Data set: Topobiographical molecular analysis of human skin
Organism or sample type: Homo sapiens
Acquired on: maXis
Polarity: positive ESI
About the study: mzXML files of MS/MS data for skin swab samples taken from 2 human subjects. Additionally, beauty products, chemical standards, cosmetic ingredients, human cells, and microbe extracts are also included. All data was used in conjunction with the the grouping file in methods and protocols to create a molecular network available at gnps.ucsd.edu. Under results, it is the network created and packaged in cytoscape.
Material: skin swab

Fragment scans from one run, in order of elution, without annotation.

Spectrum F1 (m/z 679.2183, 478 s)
337.1024 656
338.1039 201
365.1331 999
366.1372 283
367.1358 72
677.4499 31

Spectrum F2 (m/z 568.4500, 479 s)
133.0823 170
155.0998 52
177.1096 65
178.1122 57
221.1342 81
223.1508 68
225.2511 55
265.1635 50
310.1920 58
313.3063 164
314.3105 62
327.1965 214
328.1998 104
357.3351 154
507.4245 53
551.4495 999
552.4520 312
553.4604 113

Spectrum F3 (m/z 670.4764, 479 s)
139.1440 814
177.1166 777
215.1409 999
299.2944 851
301.3099 740
309.2822 740
336.2219 777
341.2018 703
354.0829 740
359.9016 703
365.1288 814
415.2408 851
625.4701 814
652.0550 740
653.4949 962
659.4321 851
659.9683 814
668.4483 777

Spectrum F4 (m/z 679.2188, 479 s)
170.9584 30
251.0262 30
293.1115 32
337.1032 566
338.1060 93
339.1024 36
365.1328 999
365.4484 32
366.1369 337
367.1375 67
514.4219 30
613.4508 34

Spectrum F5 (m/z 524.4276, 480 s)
133.0842 135
147.1161 58
166.0831 67
177.1083 69
221.1382 60
241.1925 60
255.2204 60
269.2813 69
283.1737 309
284.1775 60
313.3047 129
314.3141 71
383.2511 58
507.4209 999
508.4255 173
509.4015 55
521.2097 75
522.2180 144

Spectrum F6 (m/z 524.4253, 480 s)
133.0848 155
135.0863 35
177.1088 131
195.1215 44
221.1349 60
239.1451 49
269.2794 52
283.1700 68
313.3074 145
357.3297 69
358.3348 37
463.3918 51
464.4027 41
507.4225 999
508.4244 320
509.4383 68
521.2123 149
522.2156 95

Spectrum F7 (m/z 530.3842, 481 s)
117.0927 823
121.0978 793
158.1203 588
189.1085 558
239.1214 588
239.1650 558
245.1373 529
253.1537 676
311.0013 588
362.9745 676
399.3934 588
436.3397 588
497.3769 999
528.2717 617

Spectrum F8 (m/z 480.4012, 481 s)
112.0854 44
133.0835 131
141.1142 74
151.0947 87
155.1767 51
177.0912 78
177.1079 89
225.2533 74
239.1457 218
240.1547 94
241.1515 53
295.0447 60
313.3057 71
314.3069 113
463.3967 999
464.4009 305
465.3731 51
465.4033 48

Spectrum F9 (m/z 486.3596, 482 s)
112.0875 646
141.1089 676
142.0744 588
151.0902 588
160.1091 558
163.1142 646
193.0910 793
193.1214 558
252.1647 558
331.9449 617
405.3678 793
444.3543 558
453.3526 999
464.1031 646
466.3888 558
468.3532 793
483.1313 588
483.2581 646

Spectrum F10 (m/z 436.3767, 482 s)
133.0845 374
141.1621 70
156.8928 67
170.9897 67
177.1084 182
195.1200 292
209.1335 75
219.1381 58
225.2578 174
227.2405 72
252.0417 61
263.2165 58
313.3159 197
375.3742 81
412.2540 61
419.3722 999
420.3739 353
421.3751 81

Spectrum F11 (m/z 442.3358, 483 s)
114.0961 799
123.1147 799
140.0061 919
170.1122 880
221.0405 760
224.1521 919
299.1640 760
358.1652 880
425.3412 999
427.3547 520

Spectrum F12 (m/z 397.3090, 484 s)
111.1213 563
121.0673 487
125.0947 487
132.0876 512
133.0834 640
141.1068 563
177.0887 999
195.1241 794
233.0675 538
283.8291 487
297.3063 563
309.2019 666
311.1558 589
318.1632 512
338.0984 640
380.3595 538
395.3116 640
395.3561 794

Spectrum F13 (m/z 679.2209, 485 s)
337.1022 546
338.1059 102
339.1077 49
365.1332 999
366.1371 166
367.1412 46

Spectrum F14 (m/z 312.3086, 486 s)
105.0329 192
107.9646 93
133.0994 113
139.0688 113
141.1137 93
149.0572 999
153.0244 118
157.1018 113
163.0683 98
170.1197 123
175.9489 98
187.1097 118
193.0300 93
211.1680 93
215.1738 118
254.8679 133
290.0491 98
310.2023 123

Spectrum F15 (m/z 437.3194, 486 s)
91.0528 415
119.0847 999
121.0988 584
123.1146 377
133.0822 396
145.0975 415
159.0766 433
211.1520 433
215.1709 452
239.1358 433
243.1694 415
249.1647 433
251.1804 415
310.1708 396
337.1373 471
353.2414 433
355.2396 490
391.3486 565

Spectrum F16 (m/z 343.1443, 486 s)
98.9695 55
105.0312 560
106.0369 78
119.0847 58
163.0736 999
163.9531 64
164.0764 144
170.9947 53
179.0160 53
191.1837 64
215.0280 55
215.9444 58
240.2392 58
259.0844 58
263.0807 58
263.8552 53
291.2659 58
293.2215 58

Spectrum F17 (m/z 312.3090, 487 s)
105.0292 607
133.0926 147
141.0926 142
149.0572 999
163.0735 136
167.0171 108
174.0134 119
175.9516 108
211.1681 125
235.0232 108
244.1658 142
263.8585 125
287.1648 113
310.3040 147

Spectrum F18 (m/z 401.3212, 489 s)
105.0716 320
119.0783 293
143.0072 266
160.0864 293
162.1355 306
175.1144 253
215.1740 293
237.1616 320
239.1805 266
273.2185 293
291.2654 706
292.2776 320
361.2154 320
361.6992 333
370.2377 320
399.3011 999

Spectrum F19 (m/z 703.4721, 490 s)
133.0850 121
155.0949 40
175.0946 34
177.1087 34
272.1974 40
307.1113 35
312.2157 34
337.0938 45
360.1813 48
365.1341 999
366.1379 162
377.2076 40
383.1952 34
525.3013 57
649.9499 38
695.4869 75
697.9534 34
701.4609 44

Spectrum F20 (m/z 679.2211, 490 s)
337.1024 525
338.1028 112
365.1335 999
366.1369 194
367.1391 59
421.3170 30

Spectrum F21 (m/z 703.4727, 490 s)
133.0852 42
163.0726 58
177.1096 30
243.0983 40
365.1329 999
366.1367 68
701.4736 42

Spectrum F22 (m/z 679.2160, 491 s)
133.0848 34
163.0811 38
177.1113 31
283.2665 37
295.6836 46
337.1025 543
337.1667 31
338.1072 131
339.2032 30
365.1328 999
366.1378 344
367.1402 39
672.9775 109
673.4813 68
673.9781 62

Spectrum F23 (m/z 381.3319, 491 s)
103.0596 519
117.0696 459
121.1001 559
133.0986 839
145.0984 699
147.1174 459
148.1113 459
158.1053 639
173.1316 739
199.1381 519
227.1791 619
241.1925 999
262.2522 519
325.2809 559
340.1633 500
349.3513 519
363.3004 479
379.2099 479

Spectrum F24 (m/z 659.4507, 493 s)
111.0710 290
133.0849 918
155.0949 395
175.1377 290
314.2813 302
316.9161 302
365.1339 534
377.2047 302
393.3376 314
467.3665 999
468.3788 337
642.4460 500
650.9641 511
651.4719 395
651.9694 546
653.4570 534
656.1789 395
656.4933 302

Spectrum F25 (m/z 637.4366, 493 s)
102.0660 387
117.0898 403
133.0874 580
144.0708 435
177.1106 709
188.1010 419
196.9027 403
243.1541 419
311.9558 419
323.1474 564
337.1015 999
559.4022 612
628.9543 870
629.4526 693
629.9547 548
630.4651 758
631.4211 564
635.4304 596

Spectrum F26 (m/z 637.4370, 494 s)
93.0749 226
102.0670 193
133.0837 999
177.1075 516
194.7909 242
221.1369 210
296.1891 258
337.0992 346
624.1232 218
628.9521 693
629.4484 725
629.9592 210
631.4227 467
631.9431 330
634.4274 427
634.4743 709
635.3788 266
635.4450 266

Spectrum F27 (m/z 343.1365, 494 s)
105.0308 452
106.0347 181
111.0814 66
119.0825 55
142.1193 71
163.0726 999
164.0743 200
167.1044 50
192.9666 50
206.1253 53
251.0072 58
261.0981 53
285.2677 50
291.1914 53
302.2044 63
313.6682 53
327.0808 58
329.2227 58

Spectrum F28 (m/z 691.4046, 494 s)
105.0654 543
107.0803 521
125.0947 999
209.0727 456
227.1249 782
229.1383 543
296.2410 500
309.2682 434
381.1127 521
384.1960 478
415.2298 694
416.2334 760
485.3711 478
506.3012 456
650.9164 564
674.4035 608
688.4544 521
689.4474 543

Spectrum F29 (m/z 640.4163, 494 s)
102.0670 91
133.0837 111
141.1114 77
177.1130 69
221.1408 73
295.1846 61
337.1010 103
353.3051 73
365.1291 69
437.2305 63
559.4163 61
601.0653 59
628.9552 143
629.4547 129
631.4326 75
637.4647 999
637.9682 726
638.4694 359

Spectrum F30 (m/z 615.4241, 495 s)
102.0670 217
117.0863 160
133.0833 182
177.0872 160
177.1090 271
283.1768 115
289.1615 115
337.0982 142
375.2025 129
377.1992 151
389.2433 120
606.9357 999
607.4393 666
607.9366 351
609.4161 244
609.9083 173
612.4561 195
613.4185 257

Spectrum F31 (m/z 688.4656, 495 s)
107.0840 199
110.1029 74
125.0939 265
144.1076 71
215.1388 68
227.1254 917
366.1365 68
397.2188 794
398.2234 153
415.2297 999
416.2327 314
483.3634 688
484.3724 237
653.4564 835
654.4611 284
670.4613 82
671.4660 207
672.4523 76

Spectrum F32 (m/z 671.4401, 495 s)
97.1009 143
107.0860 121
109.0997 130
125.0961 223
163.0722 89
189.1096 150
227.1262 999
228.1269 121
245.1368 200
397.2176 945
398.2240 264
415.2286 910
416.2296 108
483.3636 757
484.3655 159
653.4543 719
654.4663 302
655.4614 95

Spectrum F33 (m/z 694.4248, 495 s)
105.0287 354
109.1010 500
125.0919 999
186.1292 387
195.1462 387
227.1303 419
244.1688 435
253.1030 338
337.0993 580
365.1315 757
381.1129 500
400.2202 338
413.2512 387
416.2411 354
505.3442 338
537.4088 338
563.3590 338
673.3712 371

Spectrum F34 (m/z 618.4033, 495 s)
102.0683 63
133.0825 152
155.0962 57
247.1540 57
337.1086 85
341.3375 74
472.7690 65
606.9377 220
607.4347 141
607.4794 63
607.9399 100
611.4431 57
614.3421 57
614.5392 57
615.3083 61
615.4525 999
615.9525 956
616.4570 450

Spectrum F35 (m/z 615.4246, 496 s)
89.0606 242
95.0863 263
102.0630 252
124.0783 231
133.0846 999
177.0866 358
177.1102 389
295.9332 231
296.1932 242
307.1566 231
337.1029 578
421.8437 284
427.3558 400
549.4080 263
606.9402 410
607.4382 925
607.9511 431
612.4731 400

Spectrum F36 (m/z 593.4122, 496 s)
117.0897 250
133.0860 921
144.0791 242
177.1095 289
274.2645 203
294.6794 203
310.3111 187
333.1873 304
365.1320 281
400.3159 203
459.2864 195
576.4255 187
584.9272 999
585.0062 211
585.4272 562
585.9255 336
586.4342 234
591.3854 250

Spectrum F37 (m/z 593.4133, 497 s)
111.0689 235
129.0502 235
131.0682 225
133.0894 264
146.0960 264
155.1023 294
177.1107 294
332.1802 225
335.1958 235
555.0283 245
565.4138 235
565.7590 255
569.3397 313
575.4438 333
584.9260 999
585.4282 715
585.9266 431
588.9292 353

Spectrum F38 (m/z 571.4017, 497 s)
133.0824 493
144.0838 180
177.1124 194
191.0904 187
212.1313 173
289.1831 194
300.1963 173
337.1018 416
424.3532 173
436.7759 229
456.3447 201
470.3040 173
530.4858 173
562.9123 999
563.4132 444
565.3892 278
565.8889 264
568.4409 236

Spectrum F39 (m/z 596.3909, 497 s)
133.0856 123
142.1122 69
159.0993 72
196.0861 69
202.1174 75
278.1767 69
327.3424 69
354.8427 69
441.3041 72
584.9314 265
585.4282 126
585.9174 114
585.9730 81
587.4110 135
593.3763 81
593.4370 999
593.9409 759
594.4481 602

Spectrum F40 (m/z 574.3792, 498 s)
177.1109 89
337.1024 134
365.1291 94
377.2072 188
399.8122 75
443.8513 132
446.2967 75
554.3978 91
562.9147 231
563.4122 322
563.9144 83
565.3905 261
565.8926 228
566.3988 86
569.3131 81
571.4261 999
571.9269 962
572.4310 440

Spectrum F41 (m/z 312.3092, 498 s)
105.0318 254
105.0654 95
111.1129 100
123.1169 132
149.0576 999
165.0113 86
167.9897 104
237.1095 86
248.9829 91
261.1817 114
272.8834 109
289.2676 86
298.3047 104

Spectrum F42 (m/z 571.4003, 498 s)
89.0605 85
102.0659 105
117.0894 85
124.0783 239
133.0827 216
134.0830 115
153.0811 88
155.0998 88
179.1119 92
206.1653 85
289.1522 92
337.1006 196
515.3197 85
554.4056 88
562.9139 999
563.4119 740
563.9166 200
565.3848 203

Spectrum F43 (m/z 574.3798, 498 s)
133.0852 486
261.1033 175
337.1016 258
338.1110 105
341.2055 95
365.1303 95
399.8148 129
419.2292 135
476.2946 89
562.9111 492
563.4172 332
563.9142 209
565.3915 381
565.8935 151
566.3940 95
571.4255 913
571.9268 999
572.4304 750

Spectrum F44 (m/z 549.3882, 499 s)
124.0783 182
133.0869 369
155.1023 123
168.1031 137
177.1140 132
221.1379 164
227.1204 178
245.1355 219
301.2099 137
385.3564 178
518.9139 137
540.9005 999
541.4010 620
541.8989 301
543.3838 228
543.8797 351
544.3912 182
547.3578 160

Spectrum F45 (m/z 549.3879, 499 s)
124.0784 95
133.0832 313
177.1095 117
333.1832 63
340.2258 63
377.2073 154
414.7632 77
415.2586 65
472.3373 81
539.4962 117
540.8994 999
541.4008 487
541.9053 168
542.4000 101
543.3806 180
543.8798 131
544.3841 135
547.3872 73

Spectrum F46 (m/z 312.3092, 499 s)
105.0336 338
130.0800 115
134.0715 115
149.0594 999
163.1168 115
181.0811 131
199.1494 131
213.8462 104
221.0020 142
226.9827 142
293.1797 120
294.2247 109
309.8911 115
310.2062 120

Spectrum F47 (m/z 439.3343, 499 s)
91.0540 442
119.0783 442
121.0997 865
123.1171 423
133.0990 999
135.1152 423
136.0841 442
146.1268 461
148.1223 442
157.1020 538
159.1113 711
198.1294 442
239.1388 442
240.1547 442
251.0389 461
261.1818 461
298.9267 442
381.3024 480

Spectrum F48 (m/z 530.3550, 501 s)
102.0651 86
133.0867 137
230.1553 89
273.6954 89
392.7532 180
393.7598 131
518.8860 663
519.3878 737
519.8910 305
520.3902 98
521.3624 501
521.8689 336
522.3705 211
522.4711 92
527.3993 999
527.9025 929
528.0043 89
528.4025 361

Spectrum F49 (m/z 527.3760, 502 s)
102.0691 88
133.0839 110
177.1060 76
204.1294 76
255.1539 99
393.2510 104
419.2141 96
493.3804 147
518.8888 999
519.3884 491
519.8908 172
520.3972 110
521.3636 248
521.8634 167
522.3788 102
524.3572 102
525.2825 113
525.4219 90

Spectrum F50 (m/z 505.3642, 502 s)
102.0671 57
133.0840 75
177.1063 127
318.6990 57
365.1408 75
370.7264 57
371.7620 59
373.2150 206
399.8210 57
402.2955 64
421.2372 72
496.8772 999
497.3728 408
497.8753 239
498.3751 195
499.3524 439
499.8513 198
500.3469 81

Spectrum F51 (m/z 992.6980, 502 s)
121.1045 714
133.0777 678
137.0926 785
164.9246 714
181.0489 785
265.1553 714
309.1845 678
329.6524 678
343.1401 999
363.3005 785
385.3584 964
412.7909 892
473.3402 749
584.3526 714
665.4245 714
844.7543 749
975.7303 820
980.6639 714

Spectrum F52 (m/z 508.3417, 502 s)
133.0851 292
177.1112 232
232.1215 164
253.2899 132
254.1355 200
365.1306 168
373.2109 192
400.3200 148
496.8745 911
497.3755 763
497.8745 592
498.3710 176
499.3504 963
499.8545 428
500.3534 196
505.3867 999
505.8877 763
506.3931 424

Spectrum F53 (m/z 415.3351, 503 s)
109.1060 764
111.1150 793
117.0692 881
136.1236 734
149.0954 999
149.1270 617
155.0776 676
165.0855 617
177.0928 646
205.1931 705
247.0761 676
346.1852 617
349.0951 676
349.2289 617
368.2322 676
397.3483 617
401.2155 676
413.1850 705

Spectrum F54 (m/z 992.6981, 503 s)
89.0606 961
107.0824 730
133.0848 807
177.1140 961
213.0881 730
221.1376 845
281.1459 922
312.1913 999
357.2363 730
456.3407 884
489.3480 769
507.3356 769
541.4822 769
617.3771 730
721.2880 730
908.3569 730
975.7227 615
976.7216 884

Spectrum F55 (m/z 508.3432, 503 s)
111.1192 185
133.0834 274
144.0768 205
205.9514 205
236.2532 192
276.1566 185
314.2537 198
318.2023 178
488.8599 246
496.8733 999
497.3787 725
497.8725 438
499.3506 841
499.8532 841
500.3567 185
505.3853 636
505.8860 725
506.3915 322

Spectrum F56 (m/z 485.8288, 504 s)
133.0836 195
166.0873 154
177.1100 328
179.1440 149
210.1193 215
254.1355 251
277.1466 149
318.2095 149
340.2059 185
474.8605 820
475.3627 815
475.8623 169
477.3360 999
477.8343 733
478.3451 169
481.2640 149
483.3725 922
483.8736 267

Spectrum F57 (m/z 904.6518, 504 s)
116.1160 599
128.9510 624
133.0802 999
151.1440 724
265.1683 825
278.2499 599
289.2340 574
321.9300 649
365.1266 624
395.3592 524
439.3103 549
466.2988 599
481.2411 524
543.3344 524
592.3725 599
635.3895 524
742.6202 674
887.6740 749

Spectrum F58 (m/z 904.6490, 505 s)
109.0603 258
139.1487 314
159.1069 281
161.1119 314
221.1311 415
253.2898 258
337.1033 382
353.2123 932
437.2541 258
562.7651 247
588.3629 258
887.4758 292
887.6561 898
888.6707 999
889.6927 281
891.6682 269
900.5718 247
902.6226 292

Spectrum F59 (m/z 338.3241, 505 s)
100.0823 278
107.0844 303
111.1192 278
125.0925 481
132.9848 291
145.0999 291
163.1479 303
184.1654 430
240.2271 392
247.2480 278
254.2559 291
282.2814 316
293.6803 291
294.6965 291
296.3268 316
303.3017 910
321.3087 999
322.3062 379

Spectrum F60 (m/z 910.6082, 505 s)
123.9389 377
177.0558 377
203.1619 434
215.0603 377
247.0574 377
283.2567 547
301.7140 396
303.9178 452
320.8428 471
365.1310 415
393.2115 471
473.3705 415
847.9759 528
857.5497 396
889.6727 999
906.6941 660
907.6873 754
908.7060 547

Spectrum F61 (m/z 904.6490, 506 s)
117.0907 328
129.9893 344
171.1145 406
177.1128 375
194.9964 328
260.1771 328
283.1162 344
337.1173 375
344.2274 406
365.1346 828
397.2455 328
424.2852 328
435.0701 328
722.6021 344
794.9320 375
887.6718 999
888.6811 468
889.6713 422

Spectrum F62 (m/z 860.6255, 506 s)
108.9815 257
111.1151 216
133.0858 227
155.1792 257
177.1143 216
178.1183 227
211.1185 288
227.1192 216
231.0777 227
238.1547 216
269.7169 257
297.3064 227
385.3666 412
441.2794 227
546.3880 227
843.6348 999
844.6324 443
845.6502 278

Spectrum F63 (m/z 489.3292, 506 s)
125.0681 338
133.0972 324
158.0379 310
166.1319 295
194.1229 310
197.0786 281
211.1365 324
221.1291 281
233.1120 999
236.9597 281
243.0891 324
264.0654 295
337.0995 211
401.0802 366
448.4037 281
487.3711 253
487.4718 295

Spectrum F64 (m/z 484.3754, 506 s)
99.0421 99
107.0865 109
109.0686 55
109.0998 59
111.1130 55
123.0806 112
127.0727 74
129.0535 82
133.0988 149
141.1143 124
166.1294 57
175.1100 107
177.0902 57
193.1192 278
211.1306 999
212.1357 193
213.0301 57
317.0225 64

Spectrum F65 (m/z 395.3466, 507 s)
105.0687 277
119.0849 407
133.0989 445
145.0986 999
147.1132 592
149.1311 238
159.1138 897
160.1197 242
187.1442 333
195.1174 291
199.1448 238
213.1644 301
227.1755 249
241.1902 259
255.2072 399
261.2564 259
275.2705 343
287.2707 270

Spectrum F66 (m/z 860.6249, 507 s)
101.0593 297
109.0998 238
135.1118 309
161.1120 262
221.1292 416
257.2288 285
337.1159 273
341.3438 250
353.2046 250
356.2751 285
415.2264 262
556.4099 285
591.3569 250
603.3493 262
843.6339 999
845.6452 416
857.1309 392
857.6549 464

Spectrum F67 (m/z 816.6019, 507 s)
117.0907 196
131.0683 137
133.0803 144
145.0976 144
177.1113 176
187.0257 150
192.9557 144
221.1322 144
241.9281 170
243.9424 150
337.1026 163
367.1344 170
477.3523 405
503.2956 196
535.4525 144
799.6118 999
800.6124 202
801.6151 353

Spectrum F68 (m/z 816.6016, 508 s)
93.0712 204
105.0309 227
133.0835 280
134.0900 250
155.1049 182
203.1279 189
236.1982 167
299.2464 174
341.3307 167
351.6890 197
368.2131 197
477.3494 189
534.4407 182
547.3395 227
775.5610 204
799.6151 999
800.6179 666
801.5986 227

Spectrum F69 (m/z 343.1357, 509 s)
105.0320 344
106.0398 65
123.0441 73
163.0725 999
164.0756 217
171.1145 57
223.1025 100
267.0197 43
308.1855 57
327.0800 62
341.2685 46

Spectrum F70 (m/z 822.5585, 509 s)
149.1342 577
160.0789 510
200.1354 488
223.0876 466
244.1659 488
270.2166 599
287.1582 466
300.9651 599
307.1916 510
353.9558 466
387.3683 488
397.3303 444
453.3387 444
477.3499 999
479.3570 488
736.5428 555
818.6351 954
819.6394 799

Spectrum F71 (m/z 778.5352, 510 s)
110.0717 588
132.0854 705
266.9973 588
272.9722 588
279.0497 558
289.1596 617
290.2933 705
337.0956 588
351.1896 617
405.3039 617
460.9349 558
520.3055 646
522.2211 676
528.9807 588
717.4380 588
774.6237 999
775.5276 735
775.5870 852

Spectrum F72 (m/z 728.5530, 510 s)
101.0952 130
118.0932 130
121.0651 152
177.1099 250
221.1356 223
265.1631 130
295.1780 136
309.1881 136
337.1007 917
338.1035 190
341.3408 282
353.2102 163
365.1367 152
459.2870 282
570.4667 147
711.5593 999
712.5646 478
713.5603 185

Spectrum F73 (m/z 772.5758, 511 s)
175.0694 239
203.1619 282
221.1390 272
245.2203 261
263.2648 239
274.1627 239
293.7179 272
312.2897 239
320.1133 272
333.2794 239
365.1343 250
371.2217 261
385.3648 282
429.1685 261
483.3675 304
755.5892 999
756.5903 467
757.6012 434

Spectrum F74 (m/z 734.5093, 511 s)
91.0492 363
122.9934 472
125.0948 509
133.0812 400
151.0341 400
216.1697 382
250.1955 472
261.2043 436
282.2004 400
327.7456 382
328.2173 472
340.2992 509
570.4642 418
581.3720 400
714.5688 472
730.5998 781
731.4673 999
731.5837 727
